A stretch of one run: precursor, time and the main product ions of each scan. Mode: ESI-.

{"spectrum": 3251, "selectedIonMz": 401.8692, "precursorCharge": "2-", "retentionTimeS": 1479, "data": {"56.9947": 40, "59.9841": 6, "78.0299": 5, "78.0398": 11, "78.0501": 9, "78.0556": 5, "78.0633": 14, "110.0429": 5, "121.9303": 9, "121.9410": 6, "121.9509": 6, "121.9615": 11, "121.9759": 13, "188.9388": 18, "189.9422": 6, "211.9930": 8, "294.9038": 20, "295.9074": 33, "296.9103": 4, "312.9137": 5, "313.9177": 10, "401.8714": 100}}

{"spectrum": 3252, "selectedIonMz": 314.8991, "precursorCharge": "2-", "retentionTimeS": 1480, "data": {"56.9948": 27, "59.9842": 15, "78.0311": 8, "78.0379": 10, "78.0434": 15, "78.0503": 8, "78.0557": 11, "78.0649": 25, "78.0745": 10, "109.9594": 8, "109.9672": 7, "121.9142": 9, "121.9373": 25, "121.9611": 23, "121.9790": 27, "122.0177": 5, "181.7784": 6, "188.9390": 100, "206.9498": 24, "213.6646": 12, "228.9320": 36, "294.9032": 27}}

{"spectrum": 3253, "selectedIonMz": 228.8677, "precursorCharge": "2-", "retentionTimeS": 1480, "data": {"56.9947": 14, "59.9842": 10, "162.9592": 6, "188.9389": 100, "206.9495": 20}}

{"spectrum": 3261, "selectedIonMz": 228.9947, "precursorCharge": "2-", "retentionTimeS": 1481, "data": {"56.9947": 14, "59.9842": 10, "121.9580": 3, "162.9592": 5, "188.9389": 100, "206.9496": 21}}

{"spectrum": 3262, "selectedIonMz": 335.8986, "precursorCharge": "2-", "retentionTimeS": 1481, "data": {"56.9946": 37, "78.0278": 9, "78.0396": 24, "78.0510": 22, "78.0594": 10, "78.0648": 15, "78.0735": 9, "110.2712": 8, "110.2792": 9, "121.9093": 8, "121.9311": 22, "121.9531": 30, "121.9698": 8, "121.9810": 15, "121.9968": 8, "188.9389": 11, "189.9425": 19, "211.5385": 18, "294.9035": 8, "295.9071": 97, "313.9180": 29, "335.8997": 100}}

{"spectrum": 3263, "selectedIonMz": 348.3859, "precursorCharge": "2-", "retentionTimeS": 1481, "data": {"56.9947": 44, "78.0321": 20, "78.0394": 46, "78.0448": 20, "78.0523": 46, "78.0634": 59, "78.0729": 24, "110.0285": 23, "121.9351": 54, "121.9502": 18, "121.9610": 41, "121.9700": 21, "121.9813": 44, "188.9390": 100, "189.9417": 43, "206.9492": 26, "294.9039": 59, "295.9063": 37, "348.3875": 22, "400.8661": 35, "401.8694": 42, "487.8155": 32}}

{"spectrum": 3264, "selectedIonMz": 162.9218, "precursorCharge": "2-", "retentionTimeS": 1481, "data": {"56.9947": 93, "59.9841": 6, "60.9919": 6, "78.0371": 2, "78.0426": 4, "78.0487": 4, "78.0549": 3, "78.0643": 5, "78.0737": 3, "96.9872": 3, "109.9454": 3, "121.9328": 6, "121.9575": 8, "121.9773": 6, "122.9387": 2, "122.9666": 100, "122.9892": 3, "140.9773": 25, "166.9565": 21, "184.9674": 6}}

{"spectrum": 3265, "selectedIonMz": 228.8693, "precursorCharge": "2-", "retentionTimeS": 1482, "data": {"56.9947": 16, "59.9842": 11, "162.9594": 6, "188.8884": 2, "188.9389": 100, "206.9496": 21}}

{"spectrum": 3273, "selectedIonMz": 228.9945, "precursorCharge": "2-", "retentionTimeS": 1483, "data": {"56.9947": 14, "59.9842": 10, "78.0620": 2, "121.9353": 2, "162.9593": 6, "188.9389": 100, "188.9898": 2, "206.9495": 20, "210.9660": 2}}

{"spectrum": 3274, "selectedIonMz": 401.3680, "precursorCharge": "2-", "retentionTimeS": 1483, "data": {"56.9948": 100, "59.9841": 31, "78.0274": 28, "78.0384": 65, "78.0497": 60, "78.0552": 27, "78.0642": 83, "78.0731": 29, "110.4120": 25, "121.9366": 70, "121.9586": 82, "121.9756": 83, "121.9857": 24, "188.9390": 99, "189.9425": 28, "206.9499": 35, "210.3295": 95, "294.9046": 72, "295.9069": 68, "312.9137": 31, "357.7232": 25, "401.3698": 80}}

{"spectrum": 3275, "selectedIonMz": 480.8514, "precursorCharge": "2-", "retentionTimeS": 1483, "data": {"56.9949": 21, "78.0377": 9, "78.0434": 11, "78.0526": 13, "78.0605": 10, "78.0651": 11, "78.0677": 11, "78.0729": 7, "110.1338": 7, "121.9380": 15, "121.9560": 24, "121.9717": 10, "121.9814": 14, "188.9387": 48, "206.9500": 9, "211.2992": 12, "211.3245": 8, "294.9049": 9, "400.8684": 100, "480.8532": 34, "487.8025": 9, "506.8330": 8}}

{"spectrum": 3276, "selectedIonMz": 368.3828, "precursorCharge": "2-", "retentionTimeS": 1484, "data": {"56.9948": 43, "78.0295": 32, "78.0357": 24, "78.0411": 43, "78.0571": 45, "78.0633": 48, "78.0726": 25, "109.9500": 27, "121.9270": 45, "121.9375": 24, "121.9511": 66, "121.9691": 54, "121.9808": 36, "188.9391": 100, "189.9427": 41, "210.5203": 75, "294.9040": 35, "334.8961": 30, "348.3885": 46, "400.8697": 37, "401.8685": 59, "487.8223": 35}}

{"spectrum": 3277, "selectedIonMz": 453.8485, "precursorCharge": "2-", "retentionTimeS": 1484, "data": {"56.9946": 22, "59.9842": 10, "78.0429": 19, "78.0524": 21, "78.0602": 8, "78.0658": 15, "109.6804": 7, "121.9324": 19, "121.9521": 18, "121.9633": 10, "121.9788": 18, "127.9274": 9, "162.9593": 7, "188.9389": 100, "206.9500": 17, "210.5055": 22, "294.9045": 16, "355.3420": 8, "400.8685": 69, "453.8502": 73, "487.7860": 8, "506.8307": 11}}

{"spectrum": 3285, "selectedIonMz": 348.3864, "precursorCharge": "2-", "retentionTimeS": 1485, "data": {"56.9946": 36, "78.0294": 15, "78.0392": 24, "78.0544": 28, "78.0580": 21, "78.0622": 20, "78.0675": 19, "110.7008": 19, "121.9087": 13, "121.9279": 14, "121.9382": 31, "121.9574": 58, "121.9725": 14, "121.9825": 41, "188.9389": 100, "189.9427": 35, "206.9505": 28, "294.9045": 54, "295.9077": 35, "400.8677": 43, "401.8712": 39, "487.8436": 28}}

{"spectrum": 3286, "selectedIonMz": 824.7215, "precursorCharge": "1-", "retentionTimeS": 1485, "data": {"56.9947": 5, "78.0277": 5, "78.0389": 9, "78.0507": 9, "78.0564": 5, "78.0652": 10, "78.0699": 4, "78.0744": 3, "121.9339": 11, "121.9564": 15, "121.9670": 4, "121.9752": 7, "121.9862": 5, "122.0020": 4, "162.9600": 5, "188.9389": 100, "206.9491": 19, "209.8970": 15, "294.9033": 8, "487.8001": 6, "664.6562": 3, "824.7247": 9}}

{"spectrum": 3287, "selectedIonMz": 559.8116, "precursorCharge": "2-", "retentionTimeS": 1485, "data": {"56.9948": 22, "78.0395": 11, "78.0447": 8, "78.0503": 8, "78.0557": 12, "78.0635": 23, "78.0686": 8, "78.0766": 8, "110.0584": 8, "121.9313": 15, "121.9527": 14, "121.9633": 16, "121.9787": 21, "121.9886": 9, "162.9591": 10, "188.9388": 100, "206.9490": 19, "294.9034": 14, "356.6032": 8, "400.8683": 32, "487.8680": 8, "559.8167": 22}}

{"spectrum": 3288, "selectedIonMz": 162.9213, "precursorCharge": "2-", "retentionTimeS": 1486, "data": {"56.9947": 90, "59.9841": 5, "60.9920": 5, "78.0422": 4, "78.0519": 5, "78.0647": 5, "96.9872": 3, "109.9733": 2, "121.9363": 4, "121.9564": 7, "121.9788": 5, "122.9665": 100, "122.9884": 3, "140.9771": 23, "166.9567": 18, "184.9680": 6}}

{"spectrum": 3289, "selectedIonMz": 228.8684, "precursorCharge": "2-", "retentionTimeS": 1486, "data": {"56.9947": 11, "59.9841": 8, "162.9591": 5, "188.8913": 2, "188.9388": 100, "206.9495": 22}}

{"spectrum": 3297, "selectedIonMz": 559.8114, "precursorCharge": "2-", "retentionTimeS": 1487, "data": {"56.9948": 18, "59.9844": 8, "78.0406": 20, "78.0509": 22, "78.0594": 16, "78.0636": 24, "78.0773": 9, "110.5796": 8, "121.9263": 9, "121.9357": 24, "121.9568": 35, "121.9723": 13, "121.9820": 21, "122.0072": 8, "188.9390": 100, "206.9495": 25, "210.3280": 23, "294.9027": 23, "301.4846": 10, "400.8691": 31, "487.8405": 16, "559.8118": 14}}

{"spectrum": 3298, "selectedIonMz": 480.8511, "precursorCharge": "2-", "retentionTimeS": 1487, "data": {"56.9946": 22, "78.0301": 9, "78.0439": 14, "78.0526": 21, "78.0576": 7, "78.0640": 21, "78.0709": 8, "78.0757": 8, "110.2024": 10, "121.9362": 22, "121.9540": 19, "121.9652": 14, "121.9764": 16, "121.9876": 7, "188.9388": 51, "206.9490": 10, "294.9029": 7, "301.5313": 7, "357.0603": 7, "400.8685": 100, "480.8527": 34, "487.8323": 14}}

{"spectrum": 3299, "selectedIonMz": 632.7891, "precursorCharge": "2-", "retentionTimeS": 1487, "data": {"56.9945": 19, "73.6134": 10, "78.0385": 20, "78.0475": 10, "78.0519": 31, "78.0632": 31, "78.0735": 12, "109.9650": 13, "121.9312": 24, "121.9481": 10, "121.9564": 41, "121.9777": 30, "121.9991": 10, "188.9391": 100, "206.9493": 23, "213.6731": 13, "294.9033": 18, "301.5280": 10, "400.8691": 14, "487.8439": 15, "612.8004": 11, "632.7906": 18}}

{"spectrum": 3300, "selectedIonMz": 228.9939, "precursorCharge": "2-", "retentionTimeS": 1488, "data": {"56.9947": 17, "59.9842": 13, "78.0400": 2, "121.9539": 3, "121.9757": 3, "162.9593": 5, "188.9389": 100, "188.9822": 2, "206.9496": 22}}

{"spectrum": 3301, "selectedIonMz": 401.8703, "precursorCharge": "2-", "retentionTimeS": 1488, "data": {"56.9947": 32, "59.9841": 7, "78.0407": 9, "78.0530": 7, "78.0620": 6, "78.0758": 4, "121.9301": 6, "121.9409": 3, "121.9524": 8, "121.9810": 9, "127.9690": 3, "188.9390": 18, "189.9422": 8, "206.9496": 4, "210.9491": 6, "210.9734": 4, "294.9039": 18, "295.9071": 32, "312.9146": 5, "313.9182": 10, "355.4575": 3, "401.8716": 100}}

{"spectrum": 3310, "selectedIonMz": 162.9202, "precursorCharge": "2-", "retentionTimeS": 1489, "data": {"56.9947": 92, "59.9841": 6, "60.9920": 7, "78.0402": 4, "78.0510": 5, "78.0603": 3, "78.0661": 3, "96.9871": 3, "121.9343": 4, "121.9572": 6, "121.9737": 4, "122.9666": 100, "122.9893": 3, "140.9772": 23, "166.9570": 15, "184.9673": 6}}

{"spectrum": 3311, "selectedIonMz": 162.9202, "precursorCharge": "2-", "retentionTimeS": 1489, "data": {"56.9947": 99, "59.9840": 6, "60.9920": 6, "78.0286": 2, "78.0385": 4, "78.0485": 3, "78.0571": 3, "78.0623": 4, "78.0693": 2, "96.9870": 3, "110.3844": 2, "121.9280": 3, "121.9391": 3, "121.9589": 5, "121.9656": 2, "121.9734": 3, "122.9443": 3, "122.9665": 100, "140.9771": 23, "166.9568": 19, "184.9675": 7}}

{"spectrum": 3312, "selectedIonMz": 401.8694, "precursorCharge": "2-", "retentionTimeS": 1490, "data": {"56.9947": 36, "59.9841": 9, "78.0370": 5, "78.0425": 8, "78.0509": 11, "78.0608": 14, "78.0716": 4, "110.2095": 5, "121.9307": 12, "121.9570": 16, "121.9666": 5, "121.9780": 12, "121.9980": 5, "188.9386": 21, "189.9427": 9, "206.9511": 4, "294.9035": 18, "295.9071": 40, "312.9141": 5, "313.9196": 12, "357.0799": 5, "401.8720": 100}}

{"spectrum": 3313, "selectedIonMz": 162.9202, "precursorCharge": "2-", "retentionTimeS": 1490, "data": {"56.9947": 97, "59.9841": 7, "60.9920": 6, "78.0614": 2, "96.9873": 3, "121.9327": 2, "122.9666": 100, "122.9916": 2, "140.9772": 25, "166.9566": 24, "184.9675": 8}}

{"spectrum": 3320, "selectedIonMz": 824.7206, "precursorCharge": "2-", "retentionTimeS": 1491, "data": {"56.9948": 7, "59.9841": 4, "78.0281": 4, "78.0366": 11, "78.0419": 4, "78.0498": 14, "78.0610": 14, "78.0724": 6, "110.5371": 4, "121.9081": 4, "121.9240": 5, "121.9349": 9, "121.9507": 20, "121.9722": 15, "121.9949": 4, "182.7286": 4, "188.9389": 100, "206.9497": 22, "214.3806": 5, "294.9041": 12, "487.8221": 9, "824.7234": 8}}

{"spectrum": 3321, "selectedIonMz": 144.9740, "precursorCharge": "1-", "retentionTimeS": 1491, "data": {"56.9947": 100, "60.9920": 14, "78.0272": 22, "78.0323": 16, "78.0409": 62, "78.0500": 41, "78.0552": 24, "78.0576": 20, "78.0618": 49, "78.0674": 23, "78.0734": 27, "84.0143": 13, "121.9077": 23, "121.9176": 25, "121.9259": 18, "121.9351": 68, "121.9448": 22, "121.9521": 57, "121.9638": 34, "121.9753": 55, "121.9861": 19, "121.9980": 23}}

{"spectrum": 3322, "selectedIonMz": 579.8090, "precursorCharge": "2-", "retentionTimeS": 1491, "data": {"56.9948": 16, "78.0278": 15, "78.0356": 19, "78.0409": 43, "78.0488": 36, "78.0552": 34, "78.0597": 22, "78.0652": 24, "78.0749": 16, "109.9707": 18, "121.9305": 41, "121.9468": 20, "121.9572": 71, "121.9767": 52, "121.9984": 15, "181.7831": 19, "188.9389": 100, "206.9499": 25, "216.0973": 15, "294.9037": 19, "356.2879": 16, "579.8128": 23}}

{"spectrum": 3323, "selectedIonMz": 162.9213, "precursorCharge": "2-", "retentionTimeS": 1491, "data": {"56.9947": 90, "59.9842": 6, "60.9920": 7, "78.0371": 4, "78.0502": 5, "78.0596": 4, "78.0744": 2, "96.9869": 2, "121.9342": 4, "121.9473": 3, "121.9585": 4, "121.9671": 3, "121.9779": 4, "122.9446": 3, "122.9666": 100, "122.9940": 2, "140.9772": 23, "166.9566": 17, "184.9677": 7}}

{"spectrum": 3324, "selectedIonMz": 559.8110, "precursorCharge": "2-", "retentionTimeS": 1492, "data": {"56.9946": 17, "78.0360": 15, "78.0417": 27, "78.0523": 30, "78.0607": 35, "78.0657": 16, "78.0740": 15, "109.7127": 16, "121.9351": 34, "121.9560": 49, "121.9641": 15, "121.9727": 20, "121.9825": 17, "127.9678": 17, "188.9387": 100, "206.9498": 25, "209.8936": 59, "294.9048": 20, "355.4619": 14, "400.8693": 34, "487.7952": 23, "559.8150": 47}}

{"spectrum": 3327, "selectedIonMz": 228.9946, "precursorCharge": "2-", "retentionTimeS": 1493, "data": {"56.9947": 15, "59.9842": 11, "121.9570": 3, "162.9594": 6, "188.9388": 100, "206.9496": 22}}

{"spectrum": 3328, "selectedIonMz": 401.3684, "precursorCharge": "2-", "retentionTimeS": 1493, "data": {"56.9947": 76, "59.9842": 46, "78.0292": 25, "78.0380": 42, "78.0522": 62, "78.0645": 66, "78.0714": 23, "78.0758": 30, "110.2624": 37, "121.9113": 23, "121.9282": 36, "121.9390": 41, "121.9565": 100, "121.9697": 28, "121.9781": 75, "122.0011": 31, "188.9389": 85, "189.9412": 26, "294.9030": 51, "295.9083": 37, "312.9143": 25, "401.3710": 58}}

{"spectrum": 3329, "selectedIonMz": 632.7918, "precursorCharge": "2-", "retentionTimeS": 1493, "data": {"78.0294": 19, "78.0381": 58, "78.0470": 23, "78.0526": 42, "78.0585": 18, "78.0639": 35, "78.0681": 20, "110.0748": 26, "121.9315": 63, "121.9493": 51, "121.9604": 27, "121.9717": 49, "181.9570": 19, "188.9381": 100, "206.9500": 21, "210.5163": 38, "210.5405": 16, "294.9048": 32, "301.5298": 23, "487.8138": 31, "612.8027": 20, "632.7941": 23}}

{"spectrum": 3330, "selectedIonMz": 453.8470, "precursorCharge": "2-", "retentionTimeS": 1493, "data": {"56.9946": 24, "78.0445": 14, "78.0506": 23, "78.0565": 22, "78.0646": 32, "78.0746": 11, "109.9616": 12, "121.9153": 13, "121.9394": 27, "121.9514": 16, "121.9622": 34, "121.9805": 33, "188.9385": 100, "206.9494": 16, "211.3010": 12, "211.3255": 20, "294.9033": 24, "301.5330": 9, "400.8693": 73, "453.8506": 86, "487.8188": 20, "506.8349": 13}}

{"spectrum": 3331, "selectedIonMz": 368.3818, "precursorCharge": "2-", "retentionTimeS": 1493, "data": {"56.9945": 37, "78.0272": 29, "78.0401": 74, "78.0497": 48, "78.0615": 59, "78.0685": 46, "109.7295": 35, "121.9370": 61, "121.9555": 95, "121.9679": 33, "121.9783": 77, "121.9995": 31, "188.9386": 100, "189.9418": 40, "211.3022": 60, "294.9050": 64, "295.9060": 28, "334.8962": 32, "355.5232": 28, "400.8687": 62, "401.8695": 38, "487.8326": 53}}

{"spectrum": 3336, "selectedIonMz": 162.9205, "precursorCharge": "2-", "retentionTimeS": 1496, "data": {"56.9947": 88, "59.9843": 6, "60.9919": 6, "78.0403": 5, "78.0496": 4, "78.0616": 5, "78.0736": 2, "96.9871": 3, "121.9328": 6, "121.9499": 3, "121.9610": 4, "121.9732": 3, "122.9402": 2, "122.9666": 100, "140.9772": 24, "166.9566": 17, "184.9678": 6}}

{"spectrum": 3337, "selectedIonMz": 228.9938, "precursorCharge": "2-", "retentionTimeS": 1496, "data": {"56.9947": 15, "59.9842": 10, "78.0396": 2, "121.9345": 2, "121.9570": 3, "121.9746": 2, "162.9594": 5, "188.9388": 100, "206.9496": 20}}

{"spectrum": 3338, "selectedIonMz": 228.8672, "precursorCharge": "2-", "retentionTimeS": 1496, "data": {"56.9947": 13, "59.9842": 9, "162.9593": 5, "188.9389": 100, "206.9496": 21}}

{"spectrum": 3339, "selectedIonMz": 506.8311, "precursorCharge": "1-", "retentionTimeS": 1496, "data": {"56.9947": 31, "59.9842": 8, "78.0279": 3, "78.0385": 5, "78.0494": 3, "78.0578": 4, "78.0633": 6, "78.0712": 2, "110.1463": 3, "121.9301": 6, "121.9512": 5, "121.9675": 4, "121.9785": 6, "162.9595": 3, "188.9389": 56, "206.9494": 11, "209.9501": 4, "209.9761": 4, "294.9036": 10, "312.9137": 3, "400.8681": 100, "506.8323": 66}}

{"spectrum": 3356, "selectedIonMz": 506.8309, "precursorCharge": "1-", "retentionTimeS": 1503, "data": {"56.9947": 32, "59.9842": 8, "78.0322": 8, "78.0408": 22, "78.0462": 8, "78.0552": 17, "78.0670": 16, "78.0774": 5, "121.9392": 22, "121.9559": 30, "121.9784": 24, "121.9892": 7, "122.0013": 9, "188.9390": 68, "206.9487": 9, "210.1656": 29, "294.9042": 12, "357.4144": 5, "400.8681": 100, "487.7987": 8, "487.8750": 9, "506.8317": 67}}

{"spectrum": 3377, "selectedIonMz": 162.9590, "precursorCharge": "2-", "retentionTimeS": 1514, "data": {"56.9947": 92, "59.9841": 5, "60.9919": 6, "78.0309": 3, "78.0382": 4, "78.0438": 3, "78.0509": 7, "78.0565": 3, "78.0612": 5, "78.0667": 3, "78.0764": 4, "96.9868": 2, "121.9346": 9, "121.9498": 4, "121.9608": 8, "121.9803": 8, "122.0003": 3, "122.9666": 100, "140.9773": 25, "162.9593": 22, "166.9567": 35, "184.9676": 12}}

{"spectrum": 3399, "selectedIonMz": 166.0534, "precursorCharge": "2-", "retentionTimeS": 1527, "data": {"78.0289": 8, "78.0398": 24, "78.0510": 22, "78.0593": 12, "78.0652": 19, "78.0726": 11, "79.9563": 66, "95.2688": 6, "95.2757": 5, "95.2832": 5, "109.9102": 5, "109.9206": 6, "121.9268": 13, "121.9387": 16, "121.9487": 15, "121.9603": 22, "121.9683": 10, "121.9775": 24, "121.9931": 5, "122.0014": 8, "128.1898": 7, "166.0537": 100}}

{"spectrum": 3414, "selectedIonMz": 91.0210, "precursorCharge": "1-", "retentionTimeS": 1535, "data": {"59.9661": 21, "74.9897": 100, "75.9610": 9, "78.0287": 3, "78.0333": 3, "78.0437": 9, "78.0533": 12, "78.0616": 3, "78.0671": 9, "78.0744": 5, "78.0797": 2, "91.0212": 15}}

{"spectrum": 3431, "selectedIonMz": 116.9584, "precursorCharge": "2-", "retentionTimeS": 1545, "data": {"60.9920": 71, "78.0308": 28, "78.0403": 75, "78.0457": 27, "78.0553": 52, "78.0598": 64, "78.0674": 35, "78.0713": 36, "93.7653": 24, "109.9214": 24, "109.9300": 29, "121.9139": 30, "121.9316": 49, "121.9429": 50, "121.9607": 100, "121.9694": 64, "121.9843": 59, "121.9906": 21, "121.9926": 32, "122.0075": 19, "126.5163": 18, "128.2230": 22}}

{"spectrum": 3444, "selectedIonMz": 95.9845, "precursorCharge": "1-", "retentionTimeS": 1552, "data": {"69.0847": 21, "77.9685": 90, "78.0284": 42, "78.0387": 89, "78.0492": 43, "78.0574": 80, "78.0626": 100, "78.0702": 49, "78.0751": 30, "78.0832": 18, "88.9366": 18}}

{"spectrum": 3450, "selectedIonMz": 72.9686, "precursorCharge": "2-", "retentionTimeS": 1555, "data": {"52.8832": 15, "78.0190": 28, "78.0280": 39, "78.0419": 87, "78.0501": 68, "78.0614": 100, "78.0667": 39, "78.0726": 33, "78.0958": 26, "86.7675": 18}}

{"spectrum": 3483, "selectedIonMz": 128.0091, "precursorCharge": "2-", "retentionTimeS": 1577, "data": {"78.0322": 24, "78.0374": 32, "78.0428": 75, "78.0527": 87, "78.0605": 42, "78.0661": 61, "78.0732": 30, "78.0777": 20, "80.2465": 16, "85.6765": 17, "98.7160": 18, "109.8043": 21, "109.8131": 29, "121.8942": 19, "121.9151": 33, "121.9355": 98, "121.9545": 100, "121.9702": 38, "121.9785": 95, "122.0040": 25, "128.0092": 24, "147.9987": 17}}

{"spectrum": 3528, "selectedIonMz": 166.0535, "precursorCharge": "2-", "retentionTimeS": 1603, "data": {"78.0279": 4, "78.0336": 3, "78.0377": 5, "78.0431": 9, "78.0527": 13, "78.0570": 8, "78.0593": 7, "78.0652": 10, "78.0727": 4, "78.0772": 4, "79.9563": 57, "110.0307": 6, "121.9124": 5, "121.9306": 13, "121.9409": 6, "121.9500": 10, "121.9608": 11, "121.9737": 15, "121.9847": 5, "121.9983": 4, "125.6728": 3, "166.0537": 100}}

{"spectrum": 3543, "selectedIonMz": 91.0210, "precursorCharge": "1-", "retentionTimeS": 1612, "data": {"59.9662": 21, "74.9897": 100, "75.9611": 9, "78.0300": 3, "78.0381": 5, "78.0437": 4, "78.0475": 3, "78.0523": 10, "78.0574": 6, "78.0650": 8, "78.0698": 3, "78.0761": 4, "91.0210": 13}}

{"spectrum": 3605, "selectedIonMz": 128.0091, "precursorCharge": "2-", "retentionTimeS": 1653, "data": {"78.0263": 20, "78.0308": 31, "78.0379": 35, "78.0432": 74, "78.0555": 57, "78.0641": 85, "78.0741": 30, "78.0786": 18, "93.7675": 15, "95.2714": 18, "95.2783": 24, "109.9053": 18, "109.9135": 32, "112.0445": 14, "121.9132": 22, "121.9369": 78, "121.9497": 31, "121.9606": 100, "121.9799": 79, "121.9976": 17, "122.0061": 17, "128.0090": 33}}

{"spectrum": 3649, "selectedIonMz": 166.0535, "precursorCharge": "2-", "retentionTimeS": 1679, "data": {"78.0315": 6, "78.0362": 3, "78.0431": 16, "78.0544": 15, "78.0642": 13, "78.0732": 4, "78.0787": 5, "79.9563": 54, "93.7677": 4, "95.2311": 4, "109.8563": 5, "109.8651": 3, "121.9212": 5, "121.9342": 13, "121.9451": 5, "121.9578": 21, "121.9758": 9, "121.9868": 10, "122.0047": 5, "128.1319": 4, "128.1420": 4, "166.0536": 100}}

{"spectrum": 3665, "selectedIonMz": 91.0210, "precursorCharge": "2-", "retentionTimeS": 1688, "data": {"59.9662": 13, "74.9898": 72, "75.9612": 5, "78.0306": 2, "78.0380": 3, "78.0436": 4, "78.0511": 5, "78.0610": 4, "78.0667": 3, "78.0770": 3, "91.0211": 10, "93.0003": 100, "109.9273": 2}}

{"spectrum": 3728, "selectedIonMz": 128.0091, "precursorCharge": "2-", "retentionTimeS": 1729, "data": {"60.4201": 19, "78.0183": 24, "78.0304": 40, "78.0370": 32, "78.0420": 87, "78.0486": 35, "78.0537": 70, "78.0576": 26, "78.0629": 87, "78.0717": 56, "78.0810": 21, "95.2871": 26, "109.9769": 25, "121.9144": 35, "121.9270": 36, "121.9375": 100, "121.9497": 41, "121.9601": 89, "121.9682": 38, "121.9778": 91, "121.9958": 29, "128.0094": 47}}

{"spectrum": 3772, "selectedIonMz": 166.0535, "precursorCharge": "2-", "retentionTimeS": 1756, "data": {"78.0315": 5, "78.0377": 5, "78.0421": 11, "78.0485": 5, "78.0529": 9, "78.0622": 5, "78.0663": 15, "78.0798": 5, "79.9563": 55, "109.9598": 3, "109.9675": 4, "109.9792": 4, "121.9134": 3, "121.9259": 4, "121.9338": 8, "121.9450": 7, "121.9552": 6, "121.9659": 12, "121.9811": 13, "128.2579": 4, "128.2690": 4, "166.0537": 100}}

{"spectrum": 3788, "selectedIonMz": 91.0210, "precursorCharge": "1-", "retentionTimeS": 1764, "data": {"59.9662": 18, "74.9897": 100, "75.9610": 7, "78.0307": 4, "78.0432": 10, "78.0505": 3, "78.0556": 5, "78.0600": 3, "78.0660": 8, "78.0756": 4, "91.0209": 11}}

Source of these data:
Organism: Mus musculus
Acquired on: Thermo Q Exactive HF hybrid Orbitrap
Material: cultured cells
Treatment: vehicle (control)
Sample: vehicle: Vehicle; chromatography: HILIC; SeQuant ZIC- pHILIC (150 x 2.1mm, 5um)
Project: Targeting Pancreatic Cancer Metabolic Dependencies through Glutamine Antagonism.
Repository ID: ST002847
